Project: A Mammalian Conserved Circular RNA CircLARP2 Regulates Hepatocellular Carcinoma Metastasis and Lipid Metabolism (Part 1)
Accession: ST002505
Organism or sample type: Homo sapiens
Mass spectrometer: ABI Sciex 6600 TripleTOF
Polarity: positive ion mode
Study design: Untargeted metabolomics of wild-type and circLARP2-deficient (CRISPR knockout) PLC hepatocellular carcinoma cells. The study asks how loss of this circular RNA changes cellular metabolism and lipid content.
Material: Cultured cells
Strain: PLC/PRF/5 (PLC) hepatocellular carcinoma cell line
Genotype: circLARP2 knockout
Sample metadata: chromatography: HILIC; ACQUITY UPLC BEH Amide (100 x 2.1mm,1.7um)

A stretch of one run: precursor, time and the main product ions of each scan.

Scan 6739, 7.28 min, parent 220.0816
42.032 33
45.035 33
60.042 67
69.032 33
73.024 33
81.034 67
84.043 33
88.037 67
97.015 33
97.028 100
101.016 33
109.027 33
112.037 67
128.065 33
143.052 33
156.067 33
205.170 67

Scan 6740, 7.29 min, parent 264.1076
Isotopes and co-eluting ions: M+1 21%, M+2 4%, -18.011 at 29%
57.027 50
61.027 50
69.029 50
74.060 50
76.036 100
84.043 50
85.025 50
88.037 50
94.063 50
97.026 100
98.051 100
99.042 50
102.058 100
110.057 100
112.037 50
112.074 50
114.054 50
128.071 50
130.043 50
132.012 50
134.052 50
186.078 100

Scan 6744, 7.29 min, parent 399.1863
56.045 5
70.067 19
74.024 10
97.026 24
97.041 5
101.056 5
102.050 19
116.064 10
136.064 68
145.042 5
163.039 5
173.090 5
199.101 10
199.112 15
213.083 10
227.094 10
227.105 15
250.091 100
284.121 10
298.103 10
302.117 10
302.144 10

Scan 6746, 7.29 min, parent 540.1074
70.063 67
133.092 33
136.053 33
136.067 33
214.056 33
232.079 100
274.090 33
328.099 67
328.112 33
355.049 33
355.086 33
364.127 33
426.103 33
444.082 33
540.115 67

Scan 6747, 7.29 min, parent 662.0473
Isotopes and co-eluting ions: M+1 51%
136.059 100
156.069 50
426.010 50
426.028 50
441.202 50
450.012 50

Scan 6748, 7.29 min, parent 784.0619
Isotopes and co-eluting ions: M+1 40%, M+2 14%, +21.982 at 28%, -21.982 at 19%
232.079 8
250.100 12
314.967 8
450.009 12
546.006 8
546.033 20
564.045 100
686.079 24
686.108 12
686.145 16

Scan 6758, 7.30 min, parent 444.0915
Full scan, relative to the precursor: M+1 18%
97.023 33
136.056 100
136.072 100
152.050 67
214.064 67
232.078 67
264.111 67
297.094 33

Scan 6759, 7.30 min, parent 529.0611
97.026 100
123.053 63
123.067 13
143.121 25
147.108 13
226.110 13
415.034 13

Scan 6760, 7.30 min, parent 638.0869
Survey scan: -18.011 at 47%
97.030 11
136.061 18
232.085 100
348.072 7
426.106 7
428.028 11
444.078 15
444.102 7
524.057 46
540.105 7
542.070 7
620.038 7
620.087 15
638.080 11

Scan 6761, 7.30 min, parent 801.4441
70.065 3
314.141 2
555.331 2
654.448 2
798.904 3
798.927 3
801.440 100

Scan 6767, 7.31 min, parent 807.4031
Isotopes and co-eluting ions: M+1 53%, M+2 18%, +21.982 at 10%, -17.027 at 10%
70.067 1
195.090 1
288.176 1
316.180 1
326.124 3
359.122 1
359.159 4
359.178 1
449.228 3
449.258 1
539.237 1
557.250 12
557.270 3
557.284 7
557.300 1
569.008 1
587.076 1
671.292 1
697.343 1
702.693 1
789.376 3
807.394 100

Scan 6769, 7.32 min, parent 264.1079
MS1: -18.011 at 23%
56.051 67
69.031 33
73.031 33
74.018 33
81.030 33
81.037 33
83.053 33
84.048 67
85.047 33
86.092 33
87.040 33
88.062 33
94.063 33
97.032 100
98.062 67
99.030 67
102.053 67
104.073 33
110.060 67
112.047 100
156.069 67
186.960 67

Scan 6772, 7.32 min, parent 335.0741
80.973 8
81.034 12
85.029 4
98.986 100
109.029 20
123.055 5
127.038 5
173.016 8
261.035 6

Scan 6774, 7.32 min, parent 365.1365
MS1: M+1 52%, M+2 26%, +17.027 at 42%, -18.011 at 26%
70.067 50
85.030 25
86.062 25
102.053 50
114.054 50
114.063 50
116.067 25
120.060 25
121.074 50
130.049 50
132.054 25
132.071 50
133.040 25
142.049 25
170.080 25
172.060 50
188.042 25
216.078 100
216.102 25

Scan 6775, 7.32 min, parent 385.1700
70.065 100
88.022 8
97.030 8
116.067 25
116.075 8
123.058 8
127.082 8
134.028 16
134.036 16
136.057 25
144.073 8
155.082 16
167.084 8
171.077 8
196.055 8
198.132 16
213.097 8
213.124 8
231.088 16
253.105 8
270.105 67
288.124 8

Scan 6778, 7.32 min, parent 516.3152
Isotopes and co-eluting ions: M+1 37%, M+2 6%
98.981 100
213.095 100
234.078 100
234.104 100
252.104 100
351.222 100
351.249 100

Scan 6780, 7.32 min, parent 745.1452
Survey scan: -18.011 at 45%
97.031 25
126.052 25
136.059 25
138.053 25
138.063 50
144.064 50
168.056 25
186.083 50
204.082 100
348.064 75
426.973 25
428.014 25
428.031 50
524.044 50
524.067 50
524.080 25
524.263 25
542.066 75
631.085 25
631.117 25
727.099 25
727.122 25

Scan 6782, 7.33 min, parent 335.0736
80.976 6
81.035 13
85.029 5
98.986 100
109.029 17
127.040 5
173.025 12
261.046 4

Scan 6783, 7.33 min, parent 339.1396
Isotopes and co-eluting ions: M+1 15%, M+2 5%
57.068 6
69.067 6
80.972 6
83.083 6
84.039 13
96.041 6
98.060 6
98.983 25
109.027 13
119.054 13
123.041 6
126.053 13
126.066 6
136.059 100
138.051 43
144.064 32
165.047 6
168.052 6
168.070 13
186.070 6
204.078 6
208.105 13

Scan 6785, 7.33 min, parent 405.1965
84.080 4
97.027 100
102.053 8
129.101 6
130.088 4
147.109 8
258.146 9
405.202 16

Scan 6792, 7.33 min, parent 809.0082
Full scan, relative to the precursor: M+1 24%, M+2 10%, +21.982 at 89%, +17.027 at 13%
97.028 63
136.067 5
227.071 12
232.081 5
274.968 12
292.977 12
307.036 19
307.054 5
325.028 5
372.940 5
405.004 100
428.031 14
483.032 5
484.977 32
501.013 7
501.032 9
524.048 9
524.073 7
542.043 5
542.063 16
711.024 5
711.062 9

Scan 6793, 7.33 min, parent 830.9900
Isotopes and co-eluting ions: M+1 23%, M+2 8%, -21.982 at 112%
426.985 100
830.998 14

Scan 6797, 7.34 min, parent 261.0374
81.032 100
84.043 67
86.056 33
86.097 67
98.987 100
109.023 33
114.042 33
132.060 33
142.086 33

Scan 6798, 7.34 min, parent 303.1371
59.062 40
72.043 20
85.063 20
99.056 40
103.015 20
112.080 20
113.059 40
124.065 20
130.080 20
132.045 40
132.055 20
142.079 40
159.059 100
175.048 40
201.072 20
303.136 40

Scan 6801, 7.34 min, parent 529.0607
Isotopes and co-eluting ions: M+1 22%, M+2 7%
97.028 100
123.058 45
415.049 10

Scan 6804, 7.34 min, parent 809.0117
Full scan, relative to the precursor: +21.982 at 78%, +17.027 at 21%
97.028 52
227.062 6
274.961 6
274.975 12
292.981 10
307.029 15
325.049 4
405.007 100
484.980 37
501.023 7
711.028 6
711.058 4

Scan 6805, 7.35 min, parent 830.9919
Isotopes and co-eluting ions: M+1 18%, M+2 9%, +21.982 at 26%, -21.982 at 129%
426.988 100

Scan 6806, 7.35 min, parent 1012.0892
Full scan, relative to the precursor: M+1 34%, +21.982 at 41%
186.072 5
204.090 100
484.980 7
608.091 39
809.012 94

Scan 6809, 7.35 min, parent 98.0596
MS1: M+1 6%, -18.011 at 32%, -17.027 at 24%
40.029 100
55.053 50
81.035 50

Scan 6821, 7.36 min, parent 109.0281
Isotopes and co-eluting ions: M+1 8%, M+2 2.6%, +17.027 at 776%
53.038 100

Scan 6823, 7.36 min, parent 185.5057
43.016 7
45.036 20
55.051 7
57.053 7
60.081 13
61.082 7
70.068 7
71.072 13
72.076 27
80.971 13
81.033 7
84.040 7
87.098 100
98.983 83
105.106 7
108.042 7
110.070 7
125.000 74
126.003 27
138.055 7
167.059 7
167.072 13

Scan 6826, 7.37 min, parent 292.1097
60.049 100
70.025 33
84.044 100
96.040 33
97.020 33
99.058 33
106.046 67
126.055 33
130.041 67
145.061 67
163.062 67

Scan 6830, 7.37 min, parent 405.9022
41.038 6
70.062 6
84.078 13
84.087 13
88.022 13
97.030 100
98.032 55
99.044 6
102.053 6
113.035 13
113.059 6
114.034 6
129.099 19
130.076 6
130.107 6
132.041 6
136.069 25
137.062 6
144.063 6
147.108 6
159.053 13
194.106 19

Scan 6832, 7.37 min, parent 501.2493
70.065 100
97.024 40
97.037 20
110.066 40
155.082 20
209.045 40
253.127 20
287.106 20
305.075 20
385.177 20

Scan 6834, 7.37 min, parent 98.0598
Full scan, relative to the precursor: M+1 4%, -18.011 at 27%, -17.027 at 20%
40.028 50
44.052 50
53.044 100
98.058 50

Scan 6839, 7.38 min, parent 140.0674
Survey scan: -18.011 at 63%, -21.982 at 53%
54.984 50
98.972 100
98.983 50

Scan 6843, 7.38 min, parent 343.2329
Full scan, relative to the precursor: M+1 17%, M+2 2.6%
72.082 100
97.031 5
343.231 7

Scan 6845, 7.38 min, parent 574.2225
70.067 75
126.055 50
126.063 25
136.058 25
138.050 25
138.061 25
155.068 25
155.078 25
168.065 50
183.080 25
186.072 50
186.091 25
204.084 100
371.124 25
371.157 50
371.173 25
419.199 25
428.055 75
522.916 25
522.948 50
556.180 25

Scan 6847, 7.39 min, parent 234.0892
56.051 9
80.048 15
83.039 9
83.057 6
84.039 9
84.047 12
106.030 6
123.060 100

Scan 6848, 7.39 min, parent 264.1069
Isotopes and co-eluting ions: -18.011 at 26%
60.079 33
70.065 33
74.057 33
81.032 33
82.062 33
86.063 67
86.093 33
96.041 33
97.020 33
98.058 100
98.069 33
102.053 100
102.063 33
110.063 67
112.032 33
112.078 33
116.069 33
134.059 67
140.073 33
144.059 100
184.059 67
204.036 67

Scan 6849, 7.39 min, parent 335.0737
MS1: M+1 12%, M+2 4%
80.976 8
81.030 8
98.982 100
99.040 4
109.032 22
127.040 4
145.054 4
163.059 4
173.018 17
261.033 6

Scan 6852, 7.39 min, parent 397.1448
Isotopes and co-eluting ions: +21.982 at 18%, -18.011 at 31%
74.057 50
116.069 50
168.065 50
185.084 50
194.028 50
213.120 50
235.094 100
313.089 50
313.106 50

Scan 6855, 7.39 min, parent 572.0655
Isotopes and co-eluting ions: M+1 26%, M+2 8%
97.030 100
126.058 50
138.050 100
138.061 100
163.066 100
168.063 50

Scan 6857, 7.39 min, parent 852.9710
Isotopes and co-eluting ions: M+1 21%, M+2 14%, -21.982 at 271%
144.064 4
186.072 6
204.091 8
426.986 8
448.967 100
528.949 39
528.985 4

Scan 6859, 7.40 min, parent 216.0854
44.049 100
55.055 100
123.050 100
125.014 100

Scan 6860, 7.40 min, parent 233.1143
56.048 67
69.032 33
70.062 33
72.044 33
84.046 100
85.032 100
86.006 67
102.050 67
124.072 33
124.080 67
130.049 33
132.007 100
133.081 33
134.082 33
152.066 33
161.071 33
162.084 100
170.073 33
215.073 33

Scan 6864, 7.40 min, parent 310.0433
45.029 33
56.048 33
69.032 67
84.042 67
87.026 33
97.026 100
98.064 33
99.044 33
101.052 33
102.056 100
112.041 33
114.048 33
127.040 67
130.044 100
130.056 67
142.054 67
148.059 67
161.071 67
162.053 67
180.064 67
208.058 67
226.068 67

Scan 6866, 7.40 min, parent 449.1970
70.067 50
96.041 25
98.064 25
116.069 25
126.058 100
138.045 25
138.056 50
141.068 25
144.059 25
186.076 75
187.074 75
191.107 25
204.079 50
205.085 75
268.089 25
336.942 25
351.004 25
431.180 25
431.212 25
438.232 25
449.199 100

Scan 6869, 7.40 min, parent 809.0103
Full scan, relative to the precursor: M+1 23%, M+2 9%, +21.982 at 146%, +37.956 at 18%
97.023 39
97.031 39
274.963 29
274.996 19
292.974 19
292.994 19
307.032 39
405.010 100
405.047 19
426.974 19
484.986 39
711.021 10
809.009 39

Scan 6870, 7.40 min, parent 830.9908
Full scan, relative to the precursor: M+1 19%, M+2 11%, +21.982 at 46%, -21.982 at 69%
426.994 100

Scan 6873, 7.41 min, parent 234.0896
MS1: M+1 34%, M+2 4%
56.050 6
57.034 4
78.030 4
80.048 9
83.037 9
84.046 15
84.083 4
86.093 4
98.983 4
106.026 6
112.037 4
123.053 100
124.998 4
188.092 4

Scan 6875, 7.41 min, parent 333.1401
84.046 10
97.027 17
98.032 7
101.067 7
106.029 10
123.055 100
124.061 17
130.044 10
136.062 94
137.066 14
147.086 7
186.087 10
187.068 7
232.079 7

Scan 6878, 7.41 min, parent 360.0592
70.068 50
84.042 75
84.082 25
86.093 25
97.023 25
110.073 50
115.019 25
116.072 25
122.076 25
156.074 25
184.072 100
264.027 25
264.050 25

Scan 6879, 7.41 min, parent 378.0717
86.088 15
130.046 15
140.066 15
152.057 15
166.058 15
166.069 15
175.113 15
184.076 100
188.094 15
220.035 15
223.105 15
264.029 58
276.064 15
325.100 15
378.068 15

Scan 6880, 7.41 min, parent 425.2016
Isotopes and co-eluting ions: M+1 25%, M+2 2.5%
70.060 16
110.064 4
116.073 16
185.090 8
213.076 8
213.126 100
264.130 4
310.102 4
328.145 4

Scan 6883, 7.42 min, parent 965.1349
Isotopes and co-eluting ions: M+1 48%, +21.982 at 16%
136.059 6
618.064 6
636.090 100
830.120 12
947.099 4
947.142 4
965.127 50

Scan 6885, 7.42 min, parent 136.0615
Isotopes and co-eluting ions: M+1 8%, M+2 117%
119.032 100

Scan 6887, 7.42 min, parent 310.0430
59.050 25
69.032 50
84.041 25
85.033 50
86.092 25
87.024 25
97.026 100
97.033 50
98.036 50
101.059 25
110.066 25
114.046 25
130.046 25
142.051 25
144.031 25
145.999 25
148.055 25
161.062 25
172.060 25
180.071 25
226.066 50
226.085 50

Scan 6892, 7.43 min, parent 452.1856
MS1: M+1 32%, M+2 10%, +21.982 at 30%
84.079 25
126.055 75
129.099 50
136.059 50
136.067 25
138.050 50
144.068 50
148.062 75
168.061 50
170.055 25
186.074 100
186.083 25
204.088 25
204.101 50
230.143 25
231.099 50
231.123 25
248.155 25
249.110 100
249.123 50
249.157 50
249.170 50

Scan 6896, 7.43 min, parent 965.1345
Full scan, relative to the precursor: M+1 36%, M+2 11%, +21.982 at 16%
136.059 5
636.090 100
830.096 12
947.181 5
965.148 43

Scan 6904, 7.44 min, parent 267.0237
86.097 50
112.049 50
119.014 50
120.963 100
122.072 50
137.063 50

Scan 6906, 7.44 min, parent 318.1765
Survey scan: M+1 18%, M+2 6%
60.057 33
70.068 67
70.073 33
83.060 33
84.077 33
86.060 67
86.092 33
95.060 67
96.041 33
110.072 100
115.085 33
130.044 33
130.081 33
146.980 67
172.106 100
189.121 33
190.098 67
193.109 67
196.084 33
238.120 67
255.143 67
300.176 67

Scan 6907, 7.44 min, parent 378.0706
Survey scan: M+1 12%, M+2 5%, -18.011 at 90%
72.077 20
84.079 20
122.059 20
166.071 40
184.068 100
188.090 20
223.097 20
264.020 20
264.036 60
276.057 20
